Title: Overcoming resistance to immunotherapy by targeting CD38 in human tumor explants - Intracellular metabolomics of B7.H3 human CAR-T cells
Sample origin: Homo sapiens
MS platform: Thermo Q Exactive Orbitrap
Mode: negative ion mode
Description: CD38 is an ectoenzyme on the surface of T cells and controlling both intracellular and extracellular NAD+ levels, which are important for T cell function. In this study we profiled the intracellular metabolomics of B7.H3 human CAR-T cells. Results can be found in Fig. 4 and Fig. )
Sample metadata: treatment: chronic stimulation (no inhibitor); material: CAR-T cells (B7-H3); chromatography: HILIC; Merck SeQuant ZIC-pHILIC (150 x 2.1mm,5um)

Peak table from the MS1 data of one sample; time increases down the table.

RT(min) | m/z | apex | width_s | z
6.18 | 277.056 | 1.7e5 | 34 | -
6.18 | 146.017 | 1.7e5 | 47 | -
6.20 | 185.009 | 2.0e5 | 67 | -
6.22 | 390.067 | 2.5e5 | 34 | -
6.22 | 346.041 | 2.2e5 | 35 | -
6.22 | 90.028 | 1.5e5 | 70 | -
6.23 | 177.040 | 2.2e5 | 21 | -
6.25 | 319.030 | 1.7e5 | 37 | -
6.27 | 99.009 | 1.1e6 | 40 | -
6.27 | 203.082 | 8.2e5 | 18 | 1
6.27 | 190.035 | 6.3e5 | 38 | -
6.27 | 161.009 | 4.9e5 | 49 | -
6.27 | 381.031 | 2.2e5 | 40 | -
6.27 | 234.033 | 1.6e5 | 36 | -
6.29 | 226.996 | 8.3e5 | 35 | 1
6.29 | 347.025 | 7.3e5 | 26 | 1
6.29 | 429.151 | 1.6e5 | 36 | -
6.31 | 301.020 | 6.9e5 | 40 | 1
6.31 | 112.988 | 5.8e5 | 16 | -
6.31 | 187.042 | 4.7e5 | 29 | -
6.31 | 289.037 | 4.0e5 | 23 | 1
6.31 | 391.032 | 3.6e5 | 26 | 1
6.31 | 355.051 | 2.7e5 | 36 | -
6.31 | 102.019 | 1.9e5 | 34 | -
6.31 | 354.960 | 1.6e5 | 38 | -
6.33 | 148.043 | 3.9e5 | 20 | -
6.33 | 192.023 | 2.5e5 | 39 | -
6.33 | 135.030 | 2.0e5 | 43 | -
6.35 | 346.084 | 1.4e5 | 19 | -
6.37 | 383.047 | 6.8e5 | 32 | 1
6.41 | 320.062 | 3.7e5 | 33 | -
6.41 | 156.053 | 1.4e5 | 20 | -
6.43 | 236.060 | 1.8e5 | 18 | -
6.47 | 142.998 | 1.3e6 | 12 | -
6.47 | 209.030 | 2.2e5 | 39 | -
6.47 | 390.981 | 2.2e5 | 54 | -
6.49 | 302.051 | 2.5e5 | 36 | -
6.51 | 204.970 | 2.4e5 | 72 | -
6.57 | 242.078 | 1.6e5 | 15 | -
6.66 | 112.988 | 2.7e5 | 12 | -
6.70 | 152.002 | 1.7e5 | 47 | -
6.90 | 340.924 | 3.4e5 | 44 | -
6.90 | 236.004 | 2.4e5 | 27 | -
6.90 | 280.957 | 1.5e5 | 39 | -
7.00 | 254.015 | 1.3e6 | 27 | -
7.00 | 99.006 | 7.3e5 | 45 | -
7.00 | 181.009 | 3.3e5 | 33 | -
7.00 | 246.981 | 2.7e5 | 40 | -
7.00 | 305.023 | 2.1e5 | 21 | -
7.00 | 223.019 | 1.7e5 | 25 | -
7.02 | 217.003 | 3.0e5 | 14 | -
7.04 | 231.978 | 5.4e5 | 18 | -
7.04 | 213.088 | 5.1e5 | 14 | 1
7.06 | 307.066 | 4.4e5 | 13 | -
7.06 | 100.004 | 2.5e5 | 73 | -
7.06 | 174.992 | 2.2e5 | 26 | -
7.06 | 285.072 | 2.1e5 | 18 | -
7.06 | 302.000 | 1.7e5 | 5 | -
7.08 | 320.062 | 8.8e5 | 8 | -
7.08 | 302.051 | 6.4e5 | 5 | -
7.08 | 150.017 | 5.3e5 | 8 | -
7.08 | 279.059 | 3.9e5 | 5 | -
7.08 | 265.044 | 2.1e5 | 14 | -
7.08 | 141.067 | 2.0e5 | 44 | -
7.08 | 232.020 | 1.7e5 | 5 | -
7.08 | 336.081 | 1.5e5 | 8 | -
7.10 | 284.088 | 3.5e5 | 9 | -
7.10 | 338.099 | 3.3e5 | 9 | -
7.10 | 212.067 | 2.4e5 | 7 | -
7.10 | 269.077 | 2.3e5 | 8 | -
7.10 | 298.055 | 2.2e5 | 6 | -
7.10 | 270.073 | 2.0e5 | 12 | -
7.10 | 313.067 | 1.8e5 | 12 | -
7.10 | 315.083 | 1.7e5 | 6 | -
7.10 | 264.096 | 1.6e5 | 8 | -
7.10 | 463.084 | 1.5e5 | 7 | -
7.10 | 129.032 | 1.4e5 | 7 | -
7.10 | 312.120 | 1.4e5 | 9 | -
7.12 | 151.051 | 1.2e6 | 12 | 1
7.12 | 123.056 | 1.2e6 | 10 | -
7.12 | 183.077 | 8.7e5 | 9 | -
7.12 | 117.019 | 8.7e5 | 10 | -
7.12 | 156.030 | 7.6e5 | 7 | -
7.12 | 170.009 | 7.0e5 | 9 | -
7.12 | 227.067 | 5.4e5 | 9 | -
7.12 | 184.025 | 3.9e5 | 9 | -
7.12 | 221.066 | 3.8e5 | 16 | -
7.12 | 328.067 | 3.7e5 | 8 | -
7.12 | 271.056 | 3.6e5 | 10 | -
7.12 | 273.061 | 3.0e5 | 12 | -
7.12 | 116.035 | 2.8e5 | 28 | -
7.12 | 301.056 | 2.7e5 | 9 | -
7.12 | 315.072 | 2.6e5 | 8 | -
7.12 | 517.141 | 2.5e5 | 5 | -
7.12 | 257.077 | 2.4e5 | 9 | -
7.12 | 384.104 | 2.4e5 | 9 | -
7.12 | 547.151 | 2.4e5 | 6 | -
7.12 | 220.082 | 2.2e5 | 8 | -
7.12 | 141.006 | 2.0e5 | 7 | -
7.12 | 218.066 | 1.9e5 | 8 | -
